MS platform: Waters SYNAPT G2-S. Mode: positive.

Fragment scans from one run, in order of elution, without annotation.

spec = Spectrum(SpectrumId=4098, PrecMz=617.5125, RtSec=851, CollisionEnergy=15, moz=[93.067,163.147,263.252,264.268,266.280,339.288,419.161,575.095,598.422,617.512], abundance=[1,3,1,2,3,1,1,1,3,100])

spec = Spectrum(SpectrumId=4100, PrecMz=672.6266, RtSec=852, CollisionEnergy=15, moz=[86.096,112.083,283.267,546.462,564.363,582.848,637.185,651.854,657.565,672.627], abundance=[1,1,1,1,1,1,1,1,1,100])

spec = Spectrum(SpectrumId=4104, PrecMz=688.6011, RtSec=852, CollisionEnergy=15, moz=[131.037,169.100,283.041,317.180,405.286,476.839,524.478,542.413,621.847,688.600], abundance=[3,5,4,5,3,3,4,4,3,100])

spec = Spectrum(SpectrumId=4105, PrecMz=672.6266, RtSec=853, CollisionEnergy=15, moz=[67.057,117.070,302.980,307.179,393.113,426.333,494.427,571.918,649.375,672.628], abundance=[1,1,1,1,1,1,2,1,1,100])

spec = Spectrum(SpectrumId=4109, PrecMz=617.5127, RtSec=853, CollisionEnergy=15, moz=[261.128,264.270,265.271,332.850,340.973,483.359,506.441,524.186,575.107,617.510], abundance=[1,2,3,2,2,3,2,1,4,100])

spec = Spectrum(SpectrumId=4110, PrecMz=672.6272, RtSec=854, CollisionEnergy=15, moz=[95.085,264.269,305.173,391.270,519.828,608.478,624.355,633.631,657.563,672.627], abundance=[1,1,1,1,1,1,1,1,1,100])

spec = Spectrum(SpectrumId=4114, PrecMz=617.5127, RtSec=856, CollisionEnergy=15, moz=[264.272,265.272,370.719,420.123,438.466,491.345,494.319,523.352,575.089,617.514], abundance=[5,2,1,2,2,2,3,6,2,100])

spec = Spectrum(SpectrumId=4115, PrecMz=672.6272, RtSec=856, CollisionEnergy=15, moz=[176.156,239.161,307.189,387.139,410.776,517.387,593.524,655.486,657.581,672.629], abundance=[2,1,2,1,1,1,1,1,1,100])

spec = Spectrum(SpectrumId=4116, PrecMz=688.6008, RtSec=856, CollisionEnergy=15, moz=[149.025,153.007,249.143,332.308,439.405,446.973,617.436,657.568,673.492,688.600], abundance=[4,6,5,7,6,4,4,4,4,100])

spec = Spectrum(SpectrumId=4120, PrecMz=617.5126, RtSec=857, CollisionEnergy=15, moz=[264.266,265.269,335.259,440.144,485.000,499.014,499.267,523.352,548.319,617.513], abundance=[1,1,1,1,1,1,1,3,1,100])

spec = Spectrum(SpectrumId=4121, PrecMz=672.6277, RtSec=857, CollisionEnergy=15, moz=[89.062,283.142,421.310,612.734,622.383,623.662,656.465,656.684,658.571,672.628], abundance=[1,2,2,1,1,1,1,1,1,100])

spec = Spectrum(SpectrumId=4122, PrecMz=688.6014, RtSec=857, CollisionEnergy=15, moz=[238.138,314.076,319.188,326.992,476.152,511.535,541.284,600.495,631.522,688.602], abundance=[4,3,4,4,4,8,5,3,5,100])

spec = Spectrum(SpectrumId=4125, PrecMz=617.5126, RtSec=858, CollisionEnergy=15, moz=[261.127,264.270,334.276,359.103,387.348,523.357,575.112,576.380,587.389,617.513], abundance=[2,7,2,1,1,4,3,2,1,100])

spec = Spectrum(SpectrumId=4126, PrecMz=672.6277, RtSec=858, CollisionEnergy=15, moz=[108.982,138.988,213.167,307.183,323.158,335.134,376.967,563.447,643.551,672.628], abundance=[1,2,1,1,1,1,1,1,1,100])

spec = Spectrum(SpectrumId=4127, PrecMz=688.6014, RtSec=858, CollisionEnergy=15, moz=[175.987,344.014,411.310,429.062,450.237,606.183,625.134,636.069,674.507,688.602], abundance=[3,3,3,3,3,3,4,3,3,100])

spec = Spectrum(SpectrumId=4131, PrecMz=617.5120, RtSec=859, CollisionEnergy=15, moz=[110.063,216.836,264.269,265.280,523.347,523.358,550.205,575.096,587.357,617.512], abundance=[1,1,4,1,2,3,2,2,1,100])

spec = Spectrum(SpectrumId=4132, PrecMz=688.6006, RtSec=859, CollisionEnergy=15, moz=[311.170,398.001,447.308,459.789,553.993,584.621,650.073,650.938,658.572,688.597], abundance=[5,4,4,5,5,6,5,7,4,100])

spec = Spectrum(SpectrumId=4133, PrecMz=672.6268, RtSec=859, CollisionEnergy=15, moz=[122.994,215.146,307.183,325.944,426.062,489.160,521.568,595.780,630.330,672.627], abundance=[1,1,1,1,1,1,1,1,1,100])

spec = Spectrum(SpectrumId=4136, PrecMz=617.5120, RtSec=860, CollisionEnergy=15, moz=[261.129,264.266,265.276,313.279,523.353,558.924,563.426,575.098,607.745,617.512], abundance=[3,2,2,2,2,2,2,1,2,100])

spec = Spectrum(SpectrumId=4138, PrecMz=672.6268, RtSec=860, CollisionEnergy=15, moz=[108.977,185.081,289.182,294.132,434.277,524.475,545.336,548.019,657.572,672.627], abundance=[1,1,1,1,1,1,1,1,1,100])

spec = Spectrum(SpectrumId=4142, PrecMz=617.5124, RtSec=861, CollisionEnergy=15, moz=[179.142,211.096,227.201,255.262,264.269,265.273,384.436,404.446,523.358,617.513], abundance=[1,1,2,4,3,2,2,2,2,100])

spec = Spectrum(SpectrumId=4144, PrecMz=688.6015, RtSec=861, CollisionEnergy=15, moz=[72.082,112.896,448.263,511.673,515.999,605.170,638.585,657.579,673.494,688.606], abundance=[6,5,6,16,12,7,5,5,26,100])

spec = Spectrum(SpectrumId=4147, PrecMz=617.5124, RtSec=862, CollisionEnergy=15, moz=[118.074,159.061,264.267,359.055,362.166,465.229,467.300,523.355,572.430,617.513], abundance=[1,1,3,1,1,1,2,4,1,100])

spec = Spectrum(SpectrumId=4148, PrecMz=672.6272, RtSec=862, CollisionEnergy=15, moz=[138.990,313.269,428.003,485.387,487.781,515.734,547.357,573.486,622.418,672.627], abundance=[1,1,1,1,1,1,1,1,1,100])

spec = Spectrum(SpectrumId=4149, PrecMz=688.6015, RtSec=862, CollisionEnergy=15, moz=[291.109,307.884,321.258,344.014,466.336,537.287,617.988,653.696,673.506,688.600], abundance=[3,3,4,3,3,3,4,3,4,100])

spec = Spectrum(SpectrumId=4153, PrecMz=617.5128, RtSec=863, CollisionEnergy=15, moz=[255.232,261.129,264.268,295.145,482.762,486.482,523.351,523.362,585.402,617.514], abundance=[1,3,2,2,3,1,2,1,2,100])

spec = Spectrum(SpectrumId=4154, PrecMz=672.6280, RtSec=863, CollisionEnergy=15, moz=[279.173,291.078,307.193,390.812,447.306,501.191,511.958,629.759,633.388,672.627], abundance=[2,1,1,2,1,1,1,1,1,100])

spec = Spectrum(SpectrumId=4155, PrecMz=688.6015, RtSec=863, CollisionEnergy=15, moz=[93.070,129.069,157.906,185.787,320.232,379.097,523.270,558.299,593.668,688.602], abundance=[5,7,5,5,5,5,10,7,7,100])

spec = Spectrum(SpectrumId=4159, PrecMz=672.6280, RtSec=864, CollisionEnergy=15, moz=[69.068,313.279,322.093,341.309,548.373,589.871,641.477,642.276,642.911,672.628], abundance=[1,1,1,1,1,1,1,1,1,100])

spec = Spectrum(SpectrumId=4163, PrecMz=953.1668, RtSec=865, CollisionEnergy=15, moz=[824.501,882.024,930.495,941.770,941.900,942.984,951.092,951.170,951.591,953.177], abundance=[56,43,43,57,100,49,77,45,51,44])

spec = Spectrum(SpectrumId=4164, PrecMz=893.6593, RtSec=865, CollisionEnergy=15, moz=[824.500,825.004,846.713,870.247,872.396,883.792,890.884,891.915,892.057,893.655], abundance=[76,97,100,84,69,65,70,77,63,76])

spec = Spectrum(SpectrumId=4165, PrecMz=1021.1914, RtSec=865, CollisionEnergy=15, moz=[717.431,824.491,890.020,1009.111,1009.957,1017.288,1018.998,1019.353,1019.539,1021.185], abundance=[32,31,24,54,27,26,35,23,31,100])

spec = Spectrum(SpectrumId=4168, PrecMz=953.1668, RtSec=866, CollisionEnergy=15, moz=[129.103,717.931,824.494,929.610,942.091,942.164,949.197,949.701,950.393,950.788], abundance=[47,67,100,54,77,49,53,49,65,48])

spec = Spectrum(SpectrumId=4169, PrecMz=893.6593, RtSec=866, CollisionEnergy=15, moz=[129.103,574.868,717.428,824.500,866.576,869.738,871.001,890.927,891.534,891.655], abundance=[85,51,74,100,53,53,54,60,48,78])

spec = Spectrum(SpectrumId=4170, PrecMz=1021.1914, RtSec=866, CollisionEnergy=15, moz=[84.081,129.103,717.932,824.501,825.000,1006.070,1018.826,1019.252,1021.184,1021.200], abundance=[20,20,27,38,23,27,22,21,100,41])

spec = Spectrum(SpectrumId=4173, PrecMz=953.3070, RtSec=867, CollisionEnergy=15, moz=[717.433,824.498,824.996,825.494,867.651,941.629,942.099,948.743,949.310,953.302], abundance=[40,41,31,29,37,29,31,33,33,100])

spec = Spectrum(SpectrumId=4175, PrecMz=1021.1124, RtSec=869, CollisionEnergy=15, moz=[129.103,631.408,717.432,773.974,824.495,825.000,991.085,1009.040,1018.899,1021.101], abundance=[30,29,40,31,32,28,28,29,25,100])

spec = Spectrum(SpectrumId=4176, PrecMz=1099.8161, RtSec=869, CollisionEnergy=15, moz=[825.003,890.023,1048.086,1086.655,1095.731,1097.291,1097.670,1098.261,1098.313,1099.807], abundance=[8,7,8,7,9,9,9,11,8,100])

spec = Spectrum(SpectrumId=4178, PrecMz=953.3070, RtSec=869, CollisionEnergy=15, moz=[86.097,129.102,717.433,717.931,824.502,825.003,939.693,940.656,941.231,953.303], abundance=[20,29,22,24,23,35,27,18,25,100])

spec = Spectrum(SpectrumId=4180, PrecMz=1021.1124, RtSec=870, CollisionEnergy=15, moz=[129.102,717.434,824.500,825.000,998.061,1004.694,1006.366,1017.933,1018.560,1019.102], abundance=[61,68,91,84,75,61,74,70,72,100])

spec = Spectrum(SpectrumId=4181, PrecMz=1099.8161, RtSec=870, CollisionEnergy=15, moz=[1021.321,1021.678,1048.095,1048.590,1092.298,1095.555,1097.228,1097.310,1098.293,1099.810], abundance=[11,6,9,10,9,8,7,13,8,100])

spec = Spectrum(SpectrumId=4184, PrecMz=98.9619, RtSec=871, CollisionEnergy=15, moz=[54.022,56.048,61.968,67.039,67.046,68.975,79.914,79.959,80.090,82.871], abundance=[68,100,61,84,63,75,69,60,76,81])

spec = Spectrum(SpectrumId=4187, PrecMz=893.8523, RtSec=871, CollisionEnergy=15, moz=[84.082,129.103,717.434,717.938,824.500,825.007,852.200,871.265,877.315,892.136], abundance=[62,98,75,70,100,59,62,58,59,77])

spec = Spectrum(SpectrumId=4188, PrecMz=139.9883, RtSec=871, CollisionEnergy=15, moz=[98.963,99.067,100.954,100.957,101.086,102.955,117.043], abundance=[86,6,31,100,8,18,11])

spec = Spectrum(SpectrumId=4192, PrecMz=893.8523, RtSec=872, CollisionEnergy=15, moz=[129.105,717.435,717.935,788.202,824.494,824.996,881.597,889.354,891.765,893.844], abundance=[64,83,80,63,61,68,64,67,71,100])

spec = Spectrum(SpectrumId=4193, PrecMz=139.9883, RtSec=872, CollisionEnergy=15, moz=[84.216,98.962,100.958], abundance=[26,100,17])

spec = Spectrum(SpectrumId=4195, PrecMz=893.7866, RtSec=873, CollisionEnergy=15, moz=[52.922,84.081,129.103,287.053,810.959,814.078,849.922,854.346,885.543,886.584], abundance=[73,59,79,64,64,56,100,57,71,83])

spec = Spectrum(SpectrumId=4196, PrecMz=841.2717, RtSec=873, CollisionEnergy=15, moz=[129.102,693.386,717.432,717.935,773.980,824.998,831.325,836.435,839.449,839.618], abundance=[100,41,80,68,42,41,57,47,49,77])

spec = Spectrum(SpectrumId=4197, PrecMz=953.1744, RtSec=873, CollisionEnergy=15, moz=[129.104,359.911,824.503,825.002,921.337,938.417,940.054,942.044,942.417,953.179], abundance=[63,55,68,67,78,57,65,59,100,80])

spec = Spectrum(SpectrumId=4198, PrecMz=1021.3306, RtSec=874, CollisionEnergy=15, moz=[717.433,786.680,824.493,920.706,966.154,1004.538,1014.058,1019.732,1019.757,1021.327], abundance=[22,24,21,21,34,24,29,26,32,100])

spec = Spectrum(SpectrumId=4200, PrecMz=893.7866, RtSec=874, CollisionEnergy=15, moz=[84.081,129.102,631.414,717.438,824.501,840.219,844.857,879.835,882.086,893.785], abundance=[46,50,39,55,43,39,37,42,69,100])

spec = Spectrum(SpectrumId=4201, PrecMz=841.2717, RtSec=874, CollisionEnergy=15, moz=[84.081,129.103,717.434,717.930,785.551,824.315,824.497,824.996,837.008,838.375], abundance=[93,100,89,63,61,69,82,70,59,68])

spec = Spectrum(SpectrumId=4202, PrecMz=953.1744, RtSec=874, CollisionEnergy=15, moz=[129.103,631.411,824.498,824.995,913.447,933.421,941.767,950.685,950.962,953.166], abundance=[83,60,100,56,65,46,74,53,54,88])

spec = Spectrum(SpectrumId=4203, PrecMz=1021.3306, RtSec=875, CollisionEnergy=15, moz=[908.402,1007.909,1017.497,1017.697,1017.867,1018.724,1018.886,1018.991,1019.332,1021.326], abundance=[14,12,16,13,14,17,18,15,16,100])

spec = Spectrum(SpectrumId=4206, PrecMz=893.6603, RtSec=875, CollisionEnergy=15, moz=[120.082,129.103,531.879,717.432,824.498,873.483,876.169,881.966,890.525,891.785], abundance=[69,94,69,79,75,100,83,65,89,75])

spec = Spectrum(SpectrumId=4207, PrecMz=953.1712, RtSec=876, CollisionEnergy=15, moz=[129.103,717.436,717.936,773.975,824.500,824.993,932.851,941.827,941.968,944.695], abundance=[100,61,87,71,86,81,61,60,97,71])

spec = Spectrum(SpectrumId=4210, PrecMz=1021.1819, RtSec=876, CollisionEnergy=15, moz=[129.103,824.497,875.900,888.049,999.378,1009.766,1014.530,1018.960,1019.021,1021.186], abundance=[53,51,48,49,43,83,49,59,61,100])

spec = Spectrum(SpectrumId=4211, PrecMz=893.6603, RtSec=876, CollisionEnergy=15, moz=[129.103,717.438,824.495,870.861,883.030,883.267,884.758,890.512,890.664,891.488], abundance=[100,45,82,57,71,44,43,47,44,58])

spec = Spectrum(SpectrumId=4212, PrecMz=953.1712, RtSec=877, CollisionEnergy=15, moz=[129.102,342.406,717.439,825.001,900.021,909.185,948.739,949.974,951.101,953.164], abundance=[89,78,84,96,100,85,94,81,91,93])

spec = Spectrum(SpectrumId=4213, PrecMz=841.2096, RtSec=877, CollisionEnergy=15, moz=[84.081,86.097,129.103,574.869,717.432,717.930,824.497,825.002,829.209,833.501], abundance=[63,57,100,47,77,94,47,56,53,47])

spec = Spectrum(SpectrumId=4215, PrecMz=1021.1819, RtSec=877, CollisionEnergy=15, moz=[824.495,1004.485,1010.251,1010.878,1013.694,1014.784,1018.256,1018.761,1019.243,1021.173], abundance=[33,35,26,31,17,27,18,24,23,100])

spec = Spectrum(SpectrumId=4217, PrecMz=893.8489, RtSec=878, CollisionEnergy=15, moz=[84.081,129.103,753.681,759.319,760.837,771.794,811.648,824.500,870.166,893.849], abundance=[72,100,89,60,56,60,61,69,87,76])

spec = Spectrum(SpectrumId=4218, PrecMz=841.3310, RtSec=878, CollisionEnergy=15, moz=[84.081,86.097,120.081,129.102,717.432,717.933,824.503,824.999,839.214,839.498], abundance=[48,63,59,100,57,48,64,63,44,46])

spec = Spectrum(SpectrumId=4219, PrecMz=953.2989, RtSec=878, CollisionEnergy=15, moz=[824.500,933.001,941.042,941.415,941.846,944.493,950.504,951.190,951.738,953.296], abundance=[75,91,59,55,66,72,71,70,63,100])

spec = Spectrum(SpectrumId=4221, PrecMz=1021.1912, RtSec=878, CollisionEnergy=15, moz=[129.103,810.714,823.670,825.000,998.070,999.157,1010.209,1019.012,1021.183,1021.201], abundance=[91,78,73,96,71,79,82,80,100,77])

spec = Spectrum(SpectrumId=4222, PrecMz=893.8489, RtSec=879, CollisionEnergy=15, moz=[84.081,129.103,717.438,866.466,870.803,879.335,883.093,883.160,884.477,891.426], abundance=[59,100,81,60,71,52,64,98,68,52])

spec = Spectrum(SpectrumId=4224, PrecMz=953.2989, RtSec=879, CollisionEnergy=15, moz=[84.082,129.103,717.432,824.497,890.021,932.154,939.579,941.069,949.653,953.302], abundance=[25,27,29,40,23,27,31,24,24,100])

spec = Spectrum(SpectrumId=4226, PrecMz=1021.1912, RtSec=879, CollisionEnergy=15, moz=[776.096,829.318,991.790,1006.782,1008.124,1011.213,1013.184,1019.093,1019.297,1021.185], abundance=[25,27,28,31,31,23,22,36,25,100])

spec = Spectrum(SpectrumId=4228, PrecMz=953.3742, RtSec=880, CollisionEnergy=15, moz=[717.434,824.495,837.959,852.317,892.386,908.532,919.469,933.098,948.328,953.361], abundance=[66,84,92,95,86,71,76,71,100,63])

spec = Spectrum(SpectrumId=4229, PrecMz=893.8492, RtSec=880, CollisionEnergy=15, moz=[84.082,129.103,717.437,717.935,774.478,870.841,880.289,891.504,891.922,893.853], abundance=[55,88,97,100,76,62,76,70,56,72])

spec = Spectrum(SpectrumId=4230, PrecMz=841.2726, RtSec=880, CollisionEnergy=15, moz=[84.081,129.103,756.292,774.480,824.497,824.996,826.239,836.635,838.336,839.447], abundance=[90,82,100,71,80,66,68,73,81,92])

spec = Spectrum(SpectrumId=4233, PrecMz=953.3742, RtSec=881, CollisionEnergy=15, moz=[907.363,940.145,949.317,950.174,950.262,950.459,951.128,951.307,951.663,953.369], abundance=[29,30,49,45,28,31,29,61,42,100])

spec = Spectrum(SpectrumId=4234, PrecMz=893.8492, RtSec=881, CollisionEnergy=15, moz=[84.082,129.103,631.407,717.433,814.563,825.001,873.106,890.571,891.543,893.844], abundance=[32,33,30,60,43,64,39,33,35,100])

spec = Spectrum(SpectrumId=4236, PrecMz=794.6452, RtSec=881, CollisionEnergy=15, moz=[84.081,86.097,717.431,717.925,733.054,737.893,750.132,786.563,789.036,791.820], abundance=[88,68,100,89,78,70,97,64,64,74])

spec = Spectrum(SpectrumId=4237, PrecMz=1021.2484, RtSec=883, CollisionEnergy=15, moz=[717.935,825.000,986.906,993.235,1004.714,1004.763,1007.785,1019.447,1019.681,1021.260], abundance=[23,35,28,28,42,29,37,27,24,100])

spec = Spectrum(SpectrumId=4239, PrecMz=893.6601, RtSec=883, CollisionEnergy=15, moz=[717.939,744.550,759.571,793.698,841.814,866.519,871.562,872.810,882.201,891.349], abundance=[71,73,61,76,61,56,67,78,58,100])

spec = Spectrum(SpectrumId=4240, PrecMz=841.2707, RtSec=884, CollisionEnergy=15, moz=[631.420,729.280,773.965,796.686,824.998,831.212,839.207,839.381,839.713,841.262], abundance=[66,89,66,65,86,66,68,100,66,65])

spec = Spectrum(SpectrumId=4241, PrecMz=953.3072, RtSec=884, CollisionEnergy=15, moz=[717.934,875.570,930.398,936.325,941.537,941.970,949.688,950.200,951.221,951.451], abundance=[100,78,67,70,71,83,69,70,70,69])

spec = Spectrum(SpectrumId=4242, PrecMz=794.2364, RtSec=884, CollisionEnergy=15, moz=[84.081,120.082,129.103,342.132,436.705,627.694,628.640,693.387,787.429,792.144], abundance=[71,54,100,53,58,77,78,53,81,84])

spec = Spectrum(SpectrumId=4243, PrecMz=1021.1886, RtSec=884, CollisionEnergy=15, moz=[755.502,939.371,940.051,985.613,998.388,999.708,1009.010,1015.128,1018.612,1018.683], abundance=[68,56,91,100,53,75,65,66,57,69])

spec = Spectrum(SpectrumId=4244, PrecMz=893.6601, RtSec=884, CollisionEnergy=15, moz=[712.392,824.500,879.481,882.099,883.056,883.394,887.085,891.867,891.902,893.660], abundance=[34,44,45,41,54,37,35,70,34,100])

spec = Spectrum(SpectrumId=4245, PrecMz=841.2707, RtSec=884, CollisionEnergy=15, moz=[690.615,782.401,785.826,812.423,823.320,829.105,830.076,831.498,831.614,841.259], abundance=[56,55,73,58,75,53,53,81,90,100])

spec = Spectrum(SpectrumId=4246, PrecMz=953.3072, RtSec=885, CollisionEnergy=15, moz=[310.161,341.952,688.596,871.506,875.805,927.436,933.131,941.108,941.911,943.166], abundance=[76,78,57,62,80,100,74,66,62,79])

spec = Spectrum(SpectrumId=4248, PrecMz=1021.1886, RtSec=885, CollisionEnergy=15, moz=[460.733,866.460,915.804,936.496,948.279,961.906,994.370,1004.450,1010.343,1018.756], abundance=[88,62,68,57,59,56,100,57,94,74])

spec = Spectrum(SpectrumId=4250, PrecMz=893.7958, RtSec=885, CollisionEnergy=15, moz=[797.199,815.598,841.207,852.479,860.412,871.133,884.911,887.403,889.500,891.913], abundance=[59,55,60,100,63,59,54,53,57,86])

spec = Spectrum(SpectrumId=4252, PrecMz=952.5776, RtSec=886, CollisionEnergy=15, moz=[129.102,824.503,824.795,830.517,888.772,920.906,939.491,940.324,942.508,950.882], abundance=[68,65,56,100,67,66,54,88,97,69])

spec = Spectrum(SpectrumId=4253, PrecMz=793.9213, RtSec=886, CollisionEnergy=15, moz=[120.083,129.104,319.148,496.284,517.106,677.030,699.327,741.401,760.775,776.806], abundance=[82,76,87,100,80,93,95,80,76,80])

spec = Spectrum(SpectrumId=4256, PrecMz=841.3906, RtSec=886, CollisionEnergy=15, moz=[84.084,129.104,562.279,567.991,594.354,651.359,697.629,752.564,783.054,786.558], abundance=[80,100,80,83,71,97,95,79,88,89])

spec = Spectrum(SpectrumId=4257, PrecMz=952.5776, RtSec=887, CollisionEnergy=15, moz=[339.907,600.091,699.417,717.433,749.097,777.213,824.501,860.828,886.831,933.119], abundance=[49,47,49,100,48,59,56,72,53,53])

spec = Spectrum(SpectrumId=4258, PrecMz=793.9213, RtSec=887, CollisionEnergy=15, moz=[84.081,120.078,371.745,506.475,520.534,573.831,575.365,588.009,699.394,756.552], abundance=[91,69,69,84,70,67,68,82,71,100])

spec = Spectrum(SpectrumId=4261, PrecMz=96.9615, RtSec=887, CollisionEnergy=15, moz=[56.011,69.993,79.964,80.968,83.882,85.066,86.038], abundance=[15,23,100,18,30,48,15])

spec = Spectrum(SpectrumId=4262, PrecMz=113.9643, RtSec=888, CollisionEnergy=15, moz=[100.371,107.631], abundance=[67,100])

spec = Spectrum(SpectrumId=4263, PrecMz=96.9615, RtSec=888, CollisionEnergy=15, moz=[83.141], abundance=[100])

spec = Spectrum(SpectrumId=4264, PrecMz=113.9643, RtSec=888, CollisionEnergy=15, moz=[87.069,87.212], abundance=[44,100])

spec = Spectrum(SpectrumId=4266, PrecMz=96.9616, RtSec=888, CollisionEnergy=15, moz=[55.994,60.021,85.977,89.073,91.063], abundance=[69,75,85,62,100])

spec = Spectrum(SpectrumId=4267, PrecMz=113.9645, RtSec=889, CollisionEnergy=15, moz=[56.346,72.216,89.483], abundance=[100,89,63])

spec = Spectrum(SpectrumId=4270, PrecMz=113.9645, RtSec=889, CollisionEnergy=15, moz=[50.051,71.769,72.813,72.937], abundance=[27,74,45,100])

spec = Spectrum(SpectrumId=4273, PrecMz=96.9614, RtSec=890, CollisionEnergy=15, moz=[61.007,62.070,62.943,70.978,82.027,89.950], abundance=[49,100,79,37,41,30])

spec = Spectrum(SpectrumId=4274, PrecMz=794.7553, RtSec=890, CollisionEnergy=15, moz=[187.145,198.083,377.804,410.254,525.818,627.371,659.708,672.693,687.421,786.222], abundance=[24,25,100,30,27,25,27,29,26,86])

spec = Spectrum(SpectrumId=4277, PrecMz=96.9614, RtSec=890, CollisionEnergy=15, moz=[92.807], abundance=[100])

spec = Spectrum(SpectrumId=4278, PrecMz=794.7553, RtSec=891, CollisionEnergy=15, moz=[209.138,217.140,348.176,492.212,502.257,511.273,546.334,577.991,630.068,715.014], abundance=[19,18,19,18,20,100,27,20,24,40])

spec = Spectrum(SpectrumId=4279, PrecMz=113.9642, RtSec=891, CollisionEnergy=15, moz=[65.461], abundance=[100])

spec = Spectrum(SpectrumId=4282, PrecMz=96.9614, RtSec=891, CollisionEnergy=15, moz=[54.407,58.411,65.599,65.868,67.742,67.826,70.691,77.052,88.042,92.862], abundance=[85,39,40,56,23,100,21,43,43,22])

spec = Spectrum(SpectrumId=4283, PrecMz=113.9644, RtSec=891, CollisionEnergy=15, moz=[50.731,95.186], abundance=[11,100])

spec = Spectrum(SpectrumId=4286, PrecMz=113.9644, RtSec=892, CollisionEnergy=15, moz=[50.202,82.767], abundance=[100,57])

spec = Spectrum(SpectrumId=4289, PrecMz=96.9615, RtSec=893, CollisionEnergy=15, moz=[51.897,54.051,64.022,73.951,76.997,85.032], abundance=[54,16,100,36,14,14])

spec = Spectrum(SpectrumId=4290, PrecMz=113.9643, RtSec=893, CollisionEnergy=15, moz=[62.215,89.332], abundance=[71,100])

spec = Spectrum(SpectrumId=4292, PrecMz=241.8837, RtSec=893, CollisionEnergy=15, moz=[96.962,98.976,125.107,144.904,151.970,155.048,156.888,170.058,172.863,216.838], abundance=[42,37,45,62,37,97,67,62,100,75])

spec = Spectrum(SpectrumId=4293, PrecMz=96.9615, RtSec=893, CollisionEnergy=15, moz=[81.617], abundance=[100])

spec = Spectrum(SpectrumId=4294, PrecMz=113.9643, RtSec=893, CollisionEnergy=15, moz=[106.081], abundance=[100])

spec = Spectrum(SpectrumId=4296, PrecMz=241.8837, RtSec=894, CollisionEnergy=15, moz=[112.902,132.906,135.059,155.861,156.060,156.889,166.876,172.861,184.033,184.883], abundance=[84,51,51,63,53,74,51,84,63,100])

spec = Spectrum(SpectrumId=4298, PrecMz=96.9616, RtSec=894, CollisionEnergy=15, moz=[51.949,65.905,66.973,76.890,93.890], abundance=[38,82,28,48,100])

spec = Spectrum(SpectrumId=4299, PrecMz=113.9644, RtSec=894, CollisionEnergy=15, moz=[77.019,82.632], abundance=[31,100])

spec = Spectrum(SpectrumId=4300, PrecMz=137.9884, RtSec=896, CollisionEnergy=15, moz=[79.055], abundance=[100])

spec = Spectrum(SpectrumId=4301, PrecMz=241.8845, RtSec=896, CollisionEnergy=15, moz=[97.968,114.956,156.871,156.892,157.890,160.912,171.981,172.862,211.100], abundance=[28,31,83,26,41,71,26,100,41])

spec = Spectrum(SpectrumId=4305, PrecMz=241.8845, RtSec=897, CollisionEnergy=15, moz=[113.964,114.957,129.931,134.989,158.153,158.894,166.812,172.860,203.043,212.863], abundance=[88,74,86,100,77,94,54,57,54,74])

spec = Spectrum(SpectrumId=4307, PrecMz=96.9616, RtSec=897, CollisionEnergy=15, moz=[60.626,67.571,71.234,79.904,85.097,87.151,89.953], abundance=[45,25,40,12,26,12,100])

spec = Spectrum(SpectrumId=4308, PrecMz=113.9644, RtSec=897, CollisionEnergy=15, moz=[72.612,89.243], abundance=[65,100])
